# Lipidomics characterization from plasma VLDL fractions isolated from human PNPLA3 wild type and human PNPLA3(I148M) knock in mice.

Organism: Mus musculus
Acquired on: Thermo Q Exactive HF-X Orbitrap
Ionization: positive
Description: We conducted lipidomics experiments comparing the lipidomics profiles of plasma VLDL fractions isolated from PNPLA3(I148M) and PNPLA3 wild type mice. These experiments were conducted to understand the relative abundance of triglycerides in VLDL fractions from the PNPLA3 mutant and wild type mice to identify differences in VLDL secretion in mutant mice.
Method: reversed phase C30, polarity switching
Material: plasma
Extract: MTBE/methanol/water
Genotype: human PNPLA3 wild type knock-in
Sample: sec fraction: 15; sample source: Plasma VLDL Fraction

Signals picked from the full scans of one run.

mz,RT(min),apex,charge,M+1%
365.136,21.45,3.0e5,-,-
207.085,21.45,2.7e5,-,-
938.817,21.45,2.7e5,-,-
986.891,21.45,2.6e5,-,-
551.241,21.45,2.6e5,-,-
226.951,21.45,2.5e5,-,-
390.298,21.45,2.3e5,-,-
919.772,21.45,2.2e5,-,-
1021.855,21.45,2.1e5,-,-
369.298,21.45,2.1e5,-,-
320.256,21.45,2.1e5,-,-
279.144,21.45,1.8e5,-,-
453.325,21.45,1.7e5,-,-
385.293,21.45,1.7e5,-,-
311.256,21.45,1.7e5,-,-
311.183,21.45,1.6e5,-,-
690.696,21.45,1.6e5,-,-
701.729,21.45,1.5e5,-,-
209.165,21.45,1.5e5,-,-
218.108,21.45,1.5e5,-,-
341.157,21.45,1.5e5,-,-
217.120,21.45,1.2e5,-,-
685.436,21.47,3.3e5,-,-
219.145,21.47,2.5e5,-,-
744.675,21.47,2.2e5,-,-
294.155,21.47,1.9e5,-,-
307.249,21.47,1.7e5,-,-
228.146,21.47,1.3e5,-,-
299.110,21.48,4.0e5,-,-
959.843,21.48,3.6e5,-,-
761.672,21.48,2.3e5,-,-
221.101,21.48,1.7e5,-,-
729.760,21.48,1.3e5,-,-
722.589,21.50,4.1e5,-,-
406.329,21.50,3.8e5,-,-
409.312,21.50,3.6e5,-,-
272.155,21.50,3.1e5,-,-
929.758,21.50,3.0e5,-,-
799.650,21.50,2.0e5,-,-
406.293,21.50,1.8e5,-,-
787.687,21.50,1.7e5,-,-
257.136,21.50,1.4e5,-,-
392.314,21.51,3.4e5,-,-
243.157,21.51,1.9e5,-,-
425.287,21.51,1.8e5,-,-
751.633,21.51,1.7e5,-,-
335.978,21.51,1.4e5,-,-
443.183,21.53,4.0e5,-,-
680.578,21.53,2.7e5,-,-
261.242,21.53,1.6e5,-,-
381.150,21.55,2.4e5,-,-
237.133,21.55,2.0e5,-,-
942.849,21.56,4.2e5,-,-
286.238,21.57,1.8e5,-,-
719.650,21.57,1.6e5,-,-
923.747,21.59,4.0e5,-,-
337.234,21.59,3.1e5,-,-
338.218,21.59,2.8e5,-,-
225.950,21.60,4.7e5,-,-
225.706,21.60,4.2e5,-,-
248.124,21.60,3.0e5,-,-
970.861,21.60,2.8e5,-,-
717.614,21.60,2.8e5,-,-
872.771,21.60,2.7e5,-,-
408.332,21.60,2.7e5,-,-
279.181,21.60,2.4e5,-,-
421.352,21.60,2.3e5,-,-
214.180,21.60,2.0e5,-,-
997.811,21.62,4.9e5,-,-
350.298,21.62,4.3e5,-,-
542.427,21.62,2.7e5,-,-
225.957,21.62,2.6e5,-,-
235.130,21.62,2.5e5,-,-
309.130,21.62,2.4e5,-,-
340.332,21.62,2.1e5,-,-
240.108,21.62,1.6e5,-,-
917.831,21.63,4.8e5,-,-
877.290,21.63,3.7e5,-,-
301.162,21.63,2.9e5,-,-
659.604,21.63,2.9e5,-,-
477.478,21.63,2.9e5,-,-
244.140,21.63,2.7e5,-,-
1071.940,21.63,2.6e5,-,-
425.366,21.63,2.5e5,-,-
496.385,21.63,1.8e5,-,-
686.658,21.65,2.9e5,-,-
430.364,21.65,2.8e5,-,-
205.075,21.65,2.3e5,-,-
213.171,21.65,1.8e5,-,-
476.307,21.65,1.8e5,-,-
212.698,21.66,3.4e5,-,-
212.149,21.66,3.1e5,-,-
212.943,21.66,2.9e5,-,-
308.243,21.66,2.2e5,-,-
241.202,21.66,2.2e5,-,-
311.145,21.66,2.0e5,-,-
212.692,21.68,4.1e5,-,-
703.688,21.68,2.2e5,-,-
204.124,21.68,1.6e5,-,-
551.503,21.69,4.3e5,-,-
689.693,21.69,2.7e5,-,-
213.087,21.69,2.4e5,-,-
277.202,21.69,1.7e5,-,-
309.203,21.69,1.6e5,-,-
970.857,21.69,1.5e5,-,-
230.124,21.71,2.2e5,-,-
338.217,21.71,1.9e5,-,-
212.176,21.71,1.9e5,-,-
329.157,21.71,1.6e5,-,-
229.199,21.72,3.7e5,-,-
556.443,21.72,3.0e5,-,-
902.922,21.72,2.4e5,-,-
875.754,21.72,2.1e5,-,-
325.198,21.72,1.9e5,-,-
286.238,21.72,1.8e5,-,-
365.192,21.72,1.8e5,-,-
216.159,21.72,1.4e5,-,-
989.863,21.74,3.1e5,-,-
345.189,21.74,2.0e5,-,-
225.207,21.74,1.7e5,-,-
584.475,21.74,1.6e5,-,-
329.194,21.75,1.8e5,-,-
475.394,21.75,1.8e5,-,-
647.628,21.75,1.6e5,-,-
719.650,21.77,2.2e5,-,-
591.565,21.77,1.9e5,-,-
668.618,21.77,1.6e5,-,-
990.867,21.78,2.2e5,-,-
210.085,21.78,2.2e5,-,-
313.996,21.78,2.0e5,-,-
271.176,21.78,2.0e5,-,-
356.285,21.78,1.6e5,-,-
224.150,21.78,1.5e5,-,-
328.254,21.80,4.6e5,-,-
739.574,21.80,3.2e5,-,-
272.155,21.80,3.0e5,-,-
766.718,21.80,2.8e5,-,-
533.541,21.80,2.3e5,-,-
522.509,21.80,1.4e5,-,-
709.614,21.81,4.5e5,-,-
332.149,21.83,2.4e5,-,-
323.145,21.83,1.7e5,-,-
283.187,21.83,1.6e5,-,-
214.180,21.83,1.5e5,-,-
267.157,21.84,1.9e5,-,-
210.099,21.84,1.8e5,-,-
327.178,21.84,1.5e5,-,-
895.774,21.86,3.4e5,1,77
207.085,21.86,3.3e5,-,-
942.848,21.86,2.0e5,-,-
961.855,21.86,2.0e5,1,79
249.171,21.86,1.9e5,-,-
243.157,21.86,1.8e5,-,-
263.186,21.86,1.3e5,-,-
978.849,21.87,3.7e5,1,84
740.702,21.87,1.9e5,-,-
212.176,21.87,1.5e5,-,-
414.270,21.87,1.4e5,-,-
869.758,21.88,2.5e5,-,-
914.818,21.88,2.5e5,-,-
385.293,21.88,1.8e5,-,-
381.341,21.88,1.6e5,-,-
408.333,21.88,1.4e5,-,-
400.321,21.88,1.2e5,-,-
369.298,21.90,2.1e5,-,-
372.280,21.91,1.8e5,-,-
339.178,21.91,1.7e5,-,-
801.818,21.91,1.5e5,-,-
341.266,21.93,3.5e5,-,-
237.133,21.93,2.3e5,-,-
547.289,21.93,1.5e5,-,-
952.835,21.94,4.6e5,1,74
861.811,21.94,2.7e5,-,-
980.861,21.94,1.6e5,-,-
216.160,21.94,1.6e5,-,-
413.266,21.96,4.6e5,-,-
645.666,21.96,3.5e5,-,-
918.844,21.96,3.3e5,-,-
860.807,21.96,3.0e5,-,-
466.376,21.96,2.0e5,-,-
432.238,21.96,1.7e5,-,-
815.717,21.96,1.6e5,-,-
378.321,21.96,1.6e5,-,-
211.097,21.96,1.6e5,-,-
293.209,21.96,1.5e5,-,-
322.272,21.96,1.3e5,-,-
252.145,21.96,1.3e5,-,-
295.151,21.96,1.3e5,-,-
240.108,21.96,1.2e5,-,-
409.312,21.97,4.1e5,-,-
415.303,21.97,2.7e5,-,-
255.085,21.97,2.4e5,-,-
301.126,21.97,1.6e5,-,-
224.150,21.97,1.4e5,-,-
221.101,21.99,2.0e5,-,-
265.127,21.99,2.0e5,-,-
294.939,21.99,1.9e5,-,-
311.183,21.99,1.7e5,-,-
746.759,21.99,1.5e5,-,-
935.804,22.00,3.7e5,1,85
1001.889,22.00,3.1e5,-,-
365.136,22.00,2.7e5,-,-
765.720,22.00,2.2e5,-,-
323.182,22.00,1.9e5,-,-
730.660,22.00,1.7e5,-,-
214.180,22.00,1.6e5,-,-
230.175,22.00,1.5e5,-,-
281.160,22.00,1.4e5,-,-
440.314,22.00,1.4e5,-,-
703.691,22.00,1.4e5,-,-
337.234,22.02,1.9e5,-,-
773.787,22.02,1.8e5,-,-
261.196,22.02,1.6e5,-,-
744.676,22.03,1.9e5,-,-
278.160,22.03,1.4e5,-,-
1007.865,22.05,4.1e5,-,-
540.448,22.05,3.2e5,-,-
658.511,22.05,3.1e5,-,-
600.468,22.05,2.6e5,-,-
469.393,22.05,2.3e5,-,-
295.249,22.05,2.1e5,-,-
886.823,22.05,2.0e5,-,-
571.462,22.05,1.9e5,-,-
669.629,22.05,1.8e5,-,-
647.628,22.05,1.7e5,-,-
227.187,22.05,1.7e5,-,-
399.308,22.06,3.8e5,-,-
527.435,22.06,3.1e5,-,-
311.256,22.06,1.9e5,-,-
221.176,22.06,1.9e5,-,-
1027.907,22.06,1.8e5,-,-
321.264,22.06,1.8e5,-,-
268.140,22.06,1.7e5,-,-
224.947,22.06,1.6e5,-,-
251.125,22.06,1.6e5,-,-
233.079,22.08,3.0e5,-,-
494.477,22.08,1.5e5,-,-
255.145,22.08,1.5e5,-,-
329.157,22.08,1.4e5,-,-
936.845,22.09,2.7e5,1,84
661.663,22.09,1.8e5,-,-
565.537,22.09,1.7e5,-,-
419.315,22.09,1.6e5,-,-
204.160,22.10,2.0e5,-,-
212.140,22.10,1.5e5,-,-
356.285,22.12,1.6e5,-,-
343.246,22.12,1.6e5,-,-
224.950,22.12,1.6e5,-,-
215.139,22.12,1.5e5,-,-
522.508,22.12,1.2e5,-,-
443.334,22.13,2.3e5,-,-
339.178,22.15,1.8e5,-,-
227.100,22.16,3.7e5,-,-
685.436,22.16,3.5e5,-,-
212.176,22.16,1.9e5,-,-
1072.064,22.16,1.5e5,-,-
205.075,22.16,1.4e5,-,-
414.270,22.16,1.4e5,-,-
857.758,22.18,4.6e5,1,66
726.612,22.18,2.8e5,-,-
751.633,22.18,2.2e5,-,-
343.224,22.18,2.0e5,-,-
213.087,22.18,1.8e5,-,-
209.165,22.18,1.6e5,-,-
457.277,22.18,1.6e5,-,-
252.181,22.18,1.6e5,-,-
325.198,22.18,1.6e5,-,-
496.385,22.18,1.5e5,-,-
723.520,22.18,1.4e5,-,-
680.579,22.19,3.1e5,-,-
752.522,22.19,2.8e5,-,-
325.260,22.19,1.3e5,-,-
210.099,22.21,2.1e5,-,-
311.145,22.21,1.5e5,-,-
213.171,22.21,1.3e5,-,-
266.173,22.22,2.9e5,-,-
390.298,22.22,2.6e5,-,-
213.110,22.24,4.0e5,-,-
215.176,22.24,2.2e5,-,-
860.766,22.24,1.3e5,-,-
437.194,22.25,2.5e5,-,-
717.724,22.25,2.5e5,-,-
549.482,22.25,1.8e5,-,-
407.335,22.25,1.6e5,-,-
245.161,22.25,1.5e5,-,-
600.469,22.25,1.5e5,-,-
674.620,22.25,1.2e5,-,-
344.176,22.27,3.3e5,-,-
354.285,22.27,1.5e5,-,-
621.600,22.27,1.4e5,-,-
297.167,22.28,1.7e5,-,-
494.477,22.28,1.6e5,-,-
725.688,22.30,2.5e5,-,-
313.117,22.30,2.3e5,-,-
440.314,22.30,1.4e5,-,-
593.569,22.30,1.4e5,-,-
335.978,22.30,1.4e5,-,-
1072.944,22.30,1.4e5,-,-
268.140,22.30,1.4e5,-,-
263.082,22.31,2.0e5,-,-
453.398,22.31,1.9e5,-,-
1155.155,22.31,1.8e5,-,-
452.358,22.31,1.7e5,-,-
771.673,22.31,1.5e5,-,-
524.368,22.33,1.5e5,-,-
257.136,22.33,1.3e5,-,-
350.266,22.34,4.0e5,-,-
944.864,22.34,3.1e5,1,78
243.019,22.34,1.2e5,-,-
729.658,22.36,4.1e5,-,-
746.659,22.36,3.5e5,-,-
739.704,22.36,2.0e5,-,-
938.009,22.36,1.9e5,-,-
301.126,22.36,1.9e5,-,-
332.149,22.36,1.7e5,-,-
214.180,22.36,1.7e5,-,-
218.108,22.36,1.5e5,-,-
565.538,22.36,1.5e5,-,-
279.158,22.36,1.4e5,-,-
374.303,22.37,4.7e5,-,-
406.329,22.37,4.5e5,-,-
769.692,22.37,2.3e5,-,-
320.256,22.37,2.1e5,-,-
243.157,22.37,2.0e5,-,-
746.759,22.37,1.7e5,-,-
322.272,22.37,1.6e5,-,-
288.130,22.37,1.5e5,-,-
357.152,22.37,1.4e5,-,-
277.202,22.37,1.3e5,-,-
406.293,22.38,2.2e5,-,-
444.324,22.38,2.0e5,-,-
278.269,22.38,1.9e5,-,-
210.085,22.38,1.9e5,-,-
787.690,22.38,1.8e5,-,-
703.690,22.38,1.6e5,-,-
205.075,22.38,1.5e5,-,-
425.287,22.38,1.4e5,-,-
1040.048,22.38,1.4e5,-,-
211.097,22.38,1.4e5,-,-
308.243,22.40,2.3e5,-,-
810.792,22.40,2.3e5,-,-
291.254,22.40,2.0e5,-,-
730.660,22.40,1.9e5,-,-
686.440,22.40,1.7e5,-,-
261.066,22.40,1.6e5,-,-
503.276,22.40,1.4e5,-,-
647.627,22.40,1.4e5,-,-
240.145,22.40,1.3e5,-,-
701.729,22.41,2.3e5,-,-
408.333,22.41,2.1e5,-,-
261.196,22.41,1.6e5,-,-
216.160,22.41,1.5e5,-,-
311.183,22.41,1.5e5,-,-
276.119,22.43,2.6e5,-,-
773.787,22.43,1.9e5,-,-
475.394,22.43,1.7e5,-,-
447.345,22.43,1.4e5,-,-
268.140,22.44,1.3e5,-,-
1071.940,22.46,1.6e5,-,-
264.181,22.46,1.5e5,-,-
908.974,22.47,1.9e5,-,-
321.264,22.47,1.9e5,-,-
214.180,22.47,1.8e5,-,-
294.228,22.47,1.2e5,-,-
965.872,22.49,2.1e5,-,-
964.868,22.49,2.0e5,-,-
258.156,22.49,1.6e5,-,-
364.305,22.49,1.4e5,-,-
694.690,22.50,2.1e5,-,-
1183.186,22.50,1.4e5,-,-
224.949,22.52,1.4e5,-,-
335.978,22.52,1.4e5,-,-
281.122,22.53,3.9e5,-,-
299.110,22.53,3.9e5,-,-
744.675,22.53,1.9e5,-,-
278.160,22.53,1.8e5,-,-
466.377,22.53,1.8e5,-,-
216.146,22.53,1.6e5,-,-
674.701,22.53,1.6e5,-,-
453.398,22.53,1.5e5,-,-
251.125,22.53,1.4e5,-,-
254.161,22.53,1.2e5,-,-
759.674,22.55,4.2e5,-,-
354.285,22.55,1.4e5,-,-
1049.131,22.56,2.4e5,1,86
231.120,22.56,2.1e5,-,-
990.869,22.56,1.8e5,-,-
302.234,22.56,1.7e5,-,-
221.101,22.56,1.7e5,-,-
381.341,22.56,1.5e5,-,-
791.690,22.58,2.0e5,-,-
729.760,22.58,1.9e5,-,-
518.260,22.58,1.8e5,-,-
229.105,22.58,1.8e5,-,-
230.124,22.58,1.6e5,-,-
297.167,22.58,1.5e5,-,-
1100.093,22.58,1.5e5,-,-
457.277,22.58,1.3e5,-,-
268.102,22.59,3.0e5,-,-
266.148,22.59,2.5e5,-,-
